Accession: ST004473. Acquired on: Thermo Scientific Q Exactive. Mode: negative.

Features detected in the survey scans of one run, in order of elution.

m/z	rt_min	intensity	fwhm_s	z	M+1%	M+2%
321.111	4.04	3.4e5	4	-	-	-
345.156	4.04	3.3e5	4	-	-	-
325.167	4.04	3.3e5	3	-	-	-
790.542	4.04	3.2e5	4	1	62	-
131.071	4.04	3.2e5	6	-	-	-
217.072	4.04	3.1e5	7	-	-	-
303.109	4.04	2.9e5	5	-	-	-
263.142	4.04	2.9e5	3	-	-	-
377.173	4.04	2.8e5	3	-	-	-
393.169	4.04	2.8e5	3	-	-	-
225.077	4.04	2.8e5	5	-	-	-
251.124	4.04	2.7e5	3	-	-	-
333.148	4.04	2.7e5	3	-	-	-
311.187	4.04	2.6e5	3	-	-	-
211.038	4.04	2.6e5	8	-	-	-
351.158	4.04	2.6e5	4	-	-	-
155.072	4.04	2.5e5	5	-	-	-
367.117	4.04	2.3e5	4	-	-	-
305.153	4.04	2.3e5	3	-	-	-
265.049	4.04	2.3e5	5	-	-	-
349.106	4.04	2.2e5	4	-	-	-
377.137	4.04	2.2e5	4	-	-	-
329.125	4.04	2.1e5	5	-	-	-
379.189	4.04	2.0e5	3	-	-	-
361.178	4.04	2.0e5	3	-	-	-
423.179	4.04	1.9e5	3	-	-	-
287.223	4.04	1.9e5	4	-	-	-
393.205	4.04	1.9e5	3	-	-	-
407.184	4.04	1.9e5	3	-	-	-
393.133	4.04	1.9e5	4	-	-	-
377.210	4.04	1.9e5	2	-	-	-
385.296	4.04	1.8e5	5	-	-	-
307.169	4.04	1.8e5	3	-	-	-
421.164	4.04	1.8e5	3	-	-	-
369.193	4.04	1.7e5	4	-	-	-
439.175	4.04	1.7e5	4	-	-	-
437.159	4.04	1.7e5	4	-	-	-
391.153	4.04	1.7e5	3	-	-	-
363.194	4.04	1.7e5	2	-	-	-
403.199	4.04	1.7e5	2	-	-	-
337.143	4.04	1.7e5	3	-	-	-
353.137	4.04	1.7e5	4	-	-	-
387.204	4.04	1.7e5	4	-	-	-
397.187	4.04	1.6e5	4	-	-	-
295.156	4.04	1.6e5	4	-	-	-
425.364	4.04	1.6e5	4	-	-	-
305.117	4.04	1.6e5	3	-	-	-
339.183	4.04	1.6e5	4	-	-	-
429.214	4.04	1.6e5	2	-	-	-
321.184	4.04	1.6e5	3	-	-	-
401.219	4.04	1.5e5	2	-	-	-
129.092	4.05	1.4e6	4	-	-	-
762.509	4.05	1.4e6	6	1	51	-
868.608	4.05	1.4e6	4	1	46	13
231.088	4.05	1.3e6	6	1	11	-
227.129	4.05	1.0e6	4	-	-	-
245.103	4.05	9.8e5	6	-	-	-
185.118	4.05	9.5e5	5	-	-	-
299.150	4.05	9.2e5	4	1	15	-
369.301	4.05	9.1e5	4	1	26	-
766.541	4.05	8.6e5	6	1	52	-
335.127	4.05	8.3e5	3	1	20	26
738.509	4.05	8.2e5	5	1	50	-
846.563	4.05	7.7e5	7	1	46	-
285.135	4.05	7.0e5	4	-	-	-
241.073	4.05	6.8e5	4	-	-	-
185.082	4.05	6.7e5	5	-	-	-
307.096	4.05	6.2e5	4	-	-	-
313.166	4.05	5.9e5	4	-	-	-
153.092	4.05	5.2e5	5	-	-	-
233.103	4.05	5.0e5	5	-	-	-
243.088	4.05	4.9e5	7	-	-	-
199.061	4.05	4.8e5	6	-	-	-
383.317	4.05	4.6e5	4	-	-	-
319.132	4.05	4.4e5	3	-	-	-
299.114	4.05	4.3e5	5	-	-	-
169.051	4.05	4.1e5	6	-	-	-
183.066	4.05	4.0e5	8	-	-	-
349.179	4.05	4.0e5	3	-	-	-
892.607	4.05	3.7e5	4	1	61	-
171.066	4.05	3.6e5	7	-	-	-
307.132	4.05	3.5e5	4	-	-	-
365.137	4.05	3.5e5	4	-	-	-
343.213	4.05	3.3e5	3	-	-	-
321.148	4.05	3.2e5	4	-	-	-
339.086	4.05	3.2e5	4	-	-	-
291.101	4.05	2.7e5	4	-	-	-
285.207	4.05	2.7e5	4	-	-	-
331.177	4.05	2.6e5	4	-	-	-
319.169	4.05	2.6e5	4	-	-	-
361.142	4.05	2.6e5	3	-	-	-
153.056	4.05	2.3e5	6	-	-	-
305.080	4.05	2.3e5	3	-	-	-
325.143	4.05	2.3e5	3	-	-	-
323.164	4.05	2.2e5	3	-	-	-
197.118	4.05	2.2e5	4	-	-	-
281.097	4.05	2.2e5	4	-	-	-
267.101	4.05	2.1e5	4	-	-	-
323.127	4.05	2.1e5	4	-	-	-
245.140	4.05	2.1e5	6	-	-	-
